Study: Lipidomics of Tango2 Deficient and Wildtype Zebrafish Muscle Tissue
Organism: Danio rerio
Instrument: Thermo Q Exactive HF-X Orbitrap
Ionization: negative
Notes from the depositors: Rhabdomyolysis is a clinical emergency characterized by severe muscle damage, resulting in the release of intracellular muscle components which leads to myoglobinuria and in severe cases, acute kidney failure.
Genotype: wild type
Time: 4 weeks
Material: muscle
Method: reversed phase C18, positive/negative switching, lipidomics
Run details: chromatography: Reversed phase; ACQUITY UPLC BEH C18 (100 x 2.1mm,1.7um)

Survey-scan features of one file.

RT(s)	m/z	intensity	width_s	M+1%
798	1489.920	3.9e5	12	-
798	1028.871	3.8e5	27	-
798	564.582	2.9e5	23	-
800	710.669	2.1e6	14	-
800	857.836	1.6e6	14	63
800	956.732	7.3e5	15	-
800	915.878	5.9e5	20	-
800	301.692	4.9e5	19	-
800	973.920	3.4e5	34	-
800	955.908	3.3e5	12	-
800	894.745	3.3e5	11	-
800	896.717	3.3e5	11	-
800	959.944	2.5e5	20	-
800	540.790	2.3e5	24	-
800	356.998	2.2e5	9	-
801	874.694	2.3e6	7	60
801	591.611	2.2e6	7	48
801	875.844	1.8e6	8	46
801	218.884	9.7e5	9	-
801	844.686	5.6e5	11	-
801	481.010	3.6e5	79	-
802	870.697	2.1e6	7	54
802	1467.934	1.9e6	40	-
802	904.708	1.6e6	14	54
802	868.728	1.3e6	12	-
802	1466.920	6.9e5	15	-
802	298.993	2.2e5	22	-
804	873.867	1.4e6	8	53
804	863.508	8.4e5	9	-
804	988.778	7.2e5	5	-
804	1417.923	6.9e5	24	91
804	1515.935	6.7e5	18	95
804	903.880	6.5e5	11	70
804	787.793	4.7e5	24	74
804	947.709	4.4e5	9	-
804	916.882	3.7e5	11	-
804	946.891	3.2e5	12	-
804	688.663	3.0e5	11	-
804	367.034	3.0e5	49	-
804	381.015	2.2e5	8	-
805	871.850	1.6e6	8	77
805	563.578	5.4e5	23	-
805	1450.954	3.0e5	9	-
805	676.667	2.9e5	11	-
806	863.607	4.3e5	5	-
806	857.731	3.8e5	7	-
806	901.901	3.5e5	9	-
806	839.568	2.8e5	12	-
806	235.926	2.3e5	22	-
808	696.652	2.5e6	7	53
808	650.647	2.0e6	7	46
808	869.729	9.9e5	11	26
808	841.720	9.8e5	12	66
808	724.684	9.5e5	12	53
808	1543.965	8.4e5	16	73
808	1465.916	7.4e5	15	-
808	889.863	5.9e5	23	59
808	900.752	5.6e5	8	-
808	339.200	3.5e5	110	-
808	725.644	3.5e5	50	-
808	720.691	3.2e5	9	-
808	819.817	2.8e5	14	-
808	721.464	2.4e5	16	-
809	694.674	1.7e6	8	47
809	901.742	1.0e6	10	58
809	740.679	7.9e5	5	48
809	938.762	6.8e5	8	51
810	964.779	7.7e5	8	53
810	842.667	5.5e5	7	-
810	1566.967	3.4e5	26	-
810	746.472	2.6e5	15	-
810	921.171	2.5e5	22	-
810	1455.937	2.4e5	8	-
810	575.578	2.2e5	18	-
812	708.653	2.6e6	12	52
812	910.729	2.1e6	8	52
812	1520.970	1.4e6	34	-
812	960.719	5.8e5	7	-
812	885.866	4.3e5	24	-
812	917.892	4.0e5	7	-
812	975.930	3.3e5	15	-
813	662.647	1.9e6	12	50
813	996.766	8.2e5	8	58
813	1014.793	8.1e5	8	87
813	929.893	6.2e5	14	78
813	1174.846	5.7e5	7	-
813	698.625	5.6e5	9	-
813	831.667	5.0e5	5	-
813	886.871	4.2e5	11	-
813	824.545	3.4e5	5	-
813	445.010	2.6e5	14	-
813	878.595	2.2e5	9	-
815	858.700	1.1e6	5	64
815	692.658	6.9e5	9	-
815	852.733	6.3e5	11	-
815	898.739	4.8e5	11	-
815	405.016	2.8e5	121	-
815	1394.923	2.8e5	11	-
815	228.989	2.3e5	12	-
816	918.720	2.6e6	11	49
